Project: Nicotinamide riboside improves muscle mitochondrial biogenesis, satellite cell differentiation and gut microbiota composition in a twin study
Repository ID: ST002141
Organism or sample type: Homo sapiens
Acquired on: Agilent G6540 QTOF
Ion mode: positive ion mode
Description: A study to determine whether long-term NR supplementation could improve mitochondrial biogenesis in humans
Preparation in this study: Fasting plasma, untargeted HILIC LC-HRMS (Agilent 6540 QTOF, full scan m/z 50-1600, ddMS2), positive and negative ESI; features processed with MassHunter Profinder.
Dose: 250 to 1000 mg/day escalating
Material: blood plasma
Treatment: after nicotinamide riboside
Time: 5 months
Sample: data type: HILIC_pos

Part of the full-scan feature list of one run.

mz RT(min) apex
482.323 1.80 2.3e3
513.336 1.80 7.1e2
168.123 1.80 6.4e2
346.132 1.80 6.1e2
243.204 1.80 3.9e2
266.113 1.81 1.2e3
460.280 1.81 8.8e2
234.222 1.81 4.2e2
59.060 1.81 4.0e2
288.228 1.81 3.8e2
247.141 1.82 6.4e2
208.168 1.82 4.6e2
484.380 1.82 3.8e2
307.129 1.82 3.7e2
193.143 1.83 5.3e2
184.073 1.83 5.2e2
167.154 1.83 4.3e2
196.125 1.83 3.8e2
226.082 1.84 1.5e3
134.117 1.84 9.2e2
282.280 1.84 6.2e2
707.492 1.84 5.5e2
115.087 1.84 4.3e2
612.323 1.85 8.9e2
279.168 1.85 7.4e2
391.282 1.85 6.8e2
266.220 1.85 5.3e2
385.350 1.85 4.8e2
289.292 1.85 4.7e2
585.267 1.85 3.9e2
157.133 1.86 1.1e3
136.050 1.86 5.1e2
300.203 1.86 5.0e2
256.176 1.86 4.3e2
145.134 1.87 1.5e3
363.312 1.87 6.9e2
672.528 1.87 5.3e2
585.482 1.87 4.0e2
260.070 1.88 9.4e2
337.274 1.88 5.2e2
416.143 1.88 4.0e2
287.172 1.89 1.7e3
562.348 1.89 6.6e2
239.149 1.89 5.9e2
111.055 1.89 4.8e2
312.326 1.90 1.0e3
181.071 1.90 8.4e2
130.049 1.90 7.7e2
498.401 1.90 6.2e2
100.050 1.90 5.3e2
150.127 1.90 4.1e2
333.300 1.91 7.7e2
199.129 1.91 7.1e2
486.363 1.91 4.7e2
476.276 1.92 1.3e3
536.335 1.92 7.8e2
428.382 1.92 6.3e2
359.124 1.92 5.7e2
195.186 1.92 5.5e2
485.357 1.92 5.3e2
313.272 1.92 4.5e2
150.112 1.92 4.3e2
208.135 1.92 4.3e2
658.357 1.92 3.9e2
716.553 1.92 3.8e2
143.154 1.93 1.7e3
145.985 1.93 8.5e2
210.160 1.93 7.4e2
299.138 1.93 7.2e2
322.286 1.93 6.5e2
680.341 1.93 5.4e2
675.677 1.93 4.8e2
462.321 1.93 3.9e2
301.118 1.94 8.0e2
221.171 1.94 6.5e2
530.321 1.95 7.4e2
309.297 1.95 5.0e2
477.277 1.95 4.7e2
175.079 1.96 1.7e3
112.039 1.96 7.0e2
391.340 1.96 5.7e2
356.077 1.96 4.6e2
153.139 1.96 4.4e2
192.139 1.97 1.7e3
310.165 1.97 1.6e3
538.350 1.97 9.6e2
313.156 1.97 8.0e2
157.170 1.97 4.6e2
170.129 1.97 4.5e2
334.308 1.97 4.1e2
172.098 1.97 4.0e2
384.347 1.98 1.5e3
1051.576 1.98 1.3e3
564.247 1.98 1.2e3
570.257 1.98 9.4e2
565.566 1.98 7.3e2
702.538 1.98 6.1e2
277.200 1.98 5.9e2
206.119 1.98 5.9e2
119.089 1.98 5.3e2
